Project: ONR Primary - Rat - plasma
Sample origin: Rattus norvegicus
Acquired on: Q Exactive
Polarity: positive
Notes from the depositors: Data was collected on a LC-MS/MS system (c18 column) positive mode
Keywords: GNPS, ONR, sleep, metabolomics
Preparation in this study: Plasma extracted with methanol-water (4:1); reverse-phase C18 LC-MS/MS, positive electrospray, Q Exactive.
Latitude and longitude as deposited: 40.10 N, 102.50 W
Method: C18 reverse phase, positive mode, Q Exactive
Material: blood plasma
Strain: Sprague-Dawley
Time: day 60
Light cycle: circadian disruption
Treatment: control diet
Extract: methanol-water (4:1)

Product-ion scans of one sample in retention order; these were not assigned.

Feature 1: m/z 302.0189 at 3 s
70.065 (232), 72.937 (81), 112.099 (999), 132.982 (61), 142.862 (58), 158.960 (64), 302.019 (104)

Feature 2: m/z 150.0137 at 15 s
62.982 (849), 80.948 (44), 82.945 (313), 100.024 (37), 120.003 (999), 128.019 (58), 150.014 (504)

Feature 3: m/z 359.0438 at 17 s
62.982 (102), 80.948 (14), 96.922 (36), 132.003 (110), 134.019 (45), 138.052 (45), 146.019 (46), 160.034 (41), 175.045 (22), 178.008 (15), 189.061 (24), 191.040 (32), 199.990 (182), 204.024 (139), 226.006 (34), 241.016 (13), 243.033 (20), 255.033 (86), 257.048 (79), 269.048 (566), 270.051 (26), 271.063 (21), 283.028 (17), 287.058 (170), 301.038 (138), 313.039 (17), 315.054 (52), 341.031 (12), 359.044 (999)

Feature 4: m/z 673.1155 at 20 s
199.990 (75), 203.076 (36), 204.024 (112), 221.089 (21), 247.066 (25), 279.055 (52), 315.043 (24), 315.079 (705), 316.082 (25), 337.062 (999), 338.064 (51), 359.045 (43), 381.026 (347)

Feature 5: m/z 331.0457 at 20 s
56.965 (437), 72.960 (76), 116.002 (40), 125.107 (96), 128.002 (54), 130.018 (62), 142.018 (88), 144.033 (72), 146.012 (56), 160.028 (42), 162.007 (41), 164.023 (130), 172.028 (60), 181.065 (65), 182.034 (49), 183.044 (41), 190.038 (37), 197.060 (61), 199.039 (42), 199.075 (245), 200.023 (71), 201.055 (85), 213.055 (60), 217.086 (110), 219.065 (42), 225.055 (613), 231.065 (76), 243.065 (680), 245.045 (42), 251.034 (58), 261.076 (164), 269.044 (342), 287.055 (999), 288.058 (48), 305.065 (337), 331.048 (561)

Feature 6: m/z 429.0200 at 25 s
56.965 (81), 125.107 (41), 136.062 (83), 164.022 (22), 197.060 (24), 199.076 (78), 201.054 (21), 217.086 (26), 225.055 (251), 231.065 (22), 243.065 (370), 245.044 (24), 261.076 (91), 269.044 (176), 287.055 (559), 305.065 (194), 331.045 (999), 332.048 (81), 349.055 (66)

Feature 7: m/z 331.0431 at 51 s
56.965 (474), 95.123 (35), 125.107 (170), 142.017 (49), 144.033 (72), 156.903 (38), 160.030 (45), 164.023 (62), 170.012 (44), 181.065 (56), 183.043 (42), 199.075 (244), 200.023 (41), 225.054 (600), 231.066 (66), 243.064 (706), 245.044 (43), 261.077 (85), 269.044 (295), 287.055 (999), 288.058 (86), 305.065 (216), 331.048 (535)

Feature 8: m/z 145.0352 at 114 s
84.960 (135), 97.008 (100), 102.970 (21), 122.019 (999)

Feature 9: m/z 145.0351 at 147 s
84.960 (104), 97.008 (100), 102.970 (29), 121.966 (27), 122.019 (999)

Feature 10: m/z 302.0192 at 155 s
58.066 (33), 70.065 (264), 71.929 (54), 72.937 (168), 84.120 (26), 90.948 (148), 97.076 (28), 99.080 (32), 99.091 (41), 99.948 (36), 101.964 (36), 112.100 (999), 113.103 (37), 114.935 (37), 115.980 (46), 116.951 (102), 125.960 (45), 130.967 (31), 132.946 (37), 156.089 (38), 157.005 (40), 174.009 (114), 186.044 (34), 217.028 (30), 224.861 (25), 243.007 (61), 261.016 (37), 271.715 (25), 302.019 (145)

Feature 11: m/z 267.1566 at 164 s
69.097 (46), 111.945 (41), 117.057 (186), 134.965 (43), 143.073 (187), 225.968 (629), 231.962 (46), 249.188 (47), 262.758 (50), 267.156 (999)

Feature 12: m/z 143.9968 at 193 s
56.965 (22), 60.958 (27), 78.997 (42), 79.018 (82), 84.960 (934), 88.023 (57), 97.007 (281), 98.096 (22), 102.013 (51), 102.970 (251), 120.024 (583), 120.981 (123), 121.027 (21), 121.966 (107), 122.019 (999)

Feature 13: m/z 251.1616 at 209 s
64.928 (40), 65.886 (41), 122.132 (48), 134.086 (49), 229.075 (103), 251.162 (999)

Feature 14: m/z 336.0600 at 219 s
62.916 (515), 82.040 (572), 86.988 (500), 106.853 (601), 152.157 (557), 277.289 (582), 336.061 (999)

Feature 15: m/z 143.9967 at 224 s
56.965 (24), 60.958 (28), 78.997 (51), 79.018 (151), 84.960 (807), 88.023 (129), 97.007 (234), 102.970 (220), 120.024 (660), 120.981 (100), 121.966 (103), 122.019 (999)

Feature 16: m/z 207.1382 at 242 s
57.070 (30), 84.960 (999), 102.970 (178), 116.135 (24), 120.981 (45), 125.986 (137), 143.997 (322), 149.060 (44), 150.099 (26), 155.071 (26), 162.007 (30), 207.138 (108)

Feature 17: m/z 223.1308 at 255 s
58.066 (58), 125.024 (64), 155.974 (87), 165.054 (77), 167.856 (106), 177.957 (62), 178.973 (73), 199.997 (91), 223.131 (999)

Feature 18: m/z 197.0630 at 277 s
72.937 (303), 74.931 (32), 90.948 (85), 108.958 (32), 113.964 (999), 114.966 (76), 115.964 (56), 131.974 (511), 132.977 (57)

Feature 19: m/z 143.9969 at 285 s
56.965 (28), 60.958 (88), 62.929 (168), 73.029 (24), 78.997 (22), 79.018 (254), 84.960 (819), 88.023 (216), 97.008 (214), 102.970 (173), 103.956 (79), 120.024 (330), 120.966 (105), 120.981 (81), 121.966 (984), 122.019 (999), 140.029 (23)

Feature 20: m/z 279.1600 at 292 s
66.926 (55), 75.873 (76), 80.948 (86), 84.960 (71), 98.983 (66), 149.023 (86), 232.879 (78), 279.156 (999)

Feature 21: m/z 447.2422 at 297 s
106.869 (50), 145.928 (64), 225.849 (58), 255.875 (55), 339.226 (52), 366.968 (60), 388.791 (51), 393.209 (206), 411.222 (332), 429.229 (483), 447.244 (999)

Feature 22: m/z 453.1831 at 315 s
171.117 (82), 175.789 (55), 305.100 (220), 307.116 (125), 343.137 (746), 371.130 (999), 372.136 (69), 389.141 (63)

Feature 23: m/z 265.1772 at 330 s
89.109 (46), 186.852 (52), 219.876 (77), 242.892 (211), 265.177 (999)

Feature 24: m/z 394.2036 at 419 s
75.082 (36), 351.161 (198), 353.177 (519), 369.173 (61), 371.187 (999), 372.190 (189)

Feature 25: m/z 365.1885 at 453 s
72.937 (62), 90.948 (24), 165.036 (20), 257.084 (23), 279.104 (157), 281.120 (286), 283.135 (120), 297.115 (67), 299.130 (276), 301.146 (999), 302.150 (77), 319.157 (864), 320.160 (54), 324.161 (39), 337.167 (66), 342.174 (54)

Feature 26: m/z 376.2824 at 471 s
57.045 (56), 174.109 (81), 183.851 (65), 350.392 (79), 356.158 (79), 364.210 (75), 376.279 (999)

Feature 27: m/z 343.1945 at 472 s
56.965 (32), 69.924 (35), 70.065 (238), 71.930 (40), 72.937 (76), 97.076 (39), 97.953 (40), 99.948 (50), 101.964 (33), 112.100 (999), 114.935 (51), 174.008 (60), 243.007 (77), 257.931 (43), 285.123 (39), 298.154 (37), 300.023 (81), 302.019 (418), 303.020 (45), 343.192 (342)

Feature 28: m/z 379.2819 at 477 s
63.088 (51), 67.055 (68), 81.070 (80), 95.086 (73), 337.171 (146), 375.074 (70), 379.281 (999)

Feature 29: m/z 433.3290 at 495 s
74.101 (41), 78.941 (42), 83.085 (48), 121.101 (51), 154.861 (52), 248.838 (44), 309.148 (185), 311.168 (91), 327.161 (66), 329.177 (999), 347.187 (593), 433.330 (263)

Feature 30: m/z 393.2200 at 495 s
72.937 (47), 81.070 (51), 95.086 (46), 307.135 (200), 309.151 (231), 311.167 (156), 325.146 (73), 327.161 (156), 329.177 (999), 330.181 (87), 347.188 (447), 348.192 (26), 352.193 (22), 365.201 (22)

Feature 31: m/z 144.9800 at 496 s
62.929 (194), 103.956 (102), 121.966 (999), 144.982 (35)

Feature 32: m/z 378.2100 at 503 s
185.027 (51), 295.130 (52), 333.153 (51), 335.168 (344), 337.182 (999), 353.178 (65), 355.193 (824)

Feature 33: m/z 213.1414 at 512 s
88.075 (33), 90.903 (118), 129.048 (24), 131.930 (380), 145.043 (55), 148.944 (56), 149.940 (999), 167.951 (80), 172.956 (62), 195.131 (47), 213.142 (219)

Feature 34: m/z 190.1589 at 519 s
92.984 (49), 149.023 (756), 149.082 (51), 190.159 (999)

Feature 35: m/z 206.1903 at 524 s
58.066 (14), 80.948 (58), 113.964 (87), 114.966 (37), 115.964 (541), 116.053 (17), 116.972 (40), 121.088 (15), 131.974 (27), 132.976 (14), 133.975 (216), 148.112 (13), 163.136 (12), 165.991 (33), 184.002 (74), 206.190 (999)

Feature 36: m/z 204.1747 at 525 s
72.937 (54), 90.948 (24), 112.967 (32), 113.964 (679), 130.978 (16), 131.974 (333), 145.101 (19), 148.112 (26), 154.990 (66), 160.112 (16), 187.148 (39), 204.175 (999)

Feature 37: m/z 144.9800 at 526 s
62.929 (194), 103.956 (101), 121.966 (999), 144.982 (33)

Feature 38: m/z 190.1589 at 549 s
149.023 (108), 183.779 (21), 190.159 (999)

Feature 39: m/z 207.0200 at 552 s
113.964 (20), 115.964 (999), 116.972 (53), 133.975 (363), 165.991 (64), 184.001 (122)

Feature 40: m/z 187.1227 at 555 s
50.925 (22), 69.923 (24), 83.086 (56), 88.022 (293), 122.965 (226), 145.981 (35), 187.122 (999)
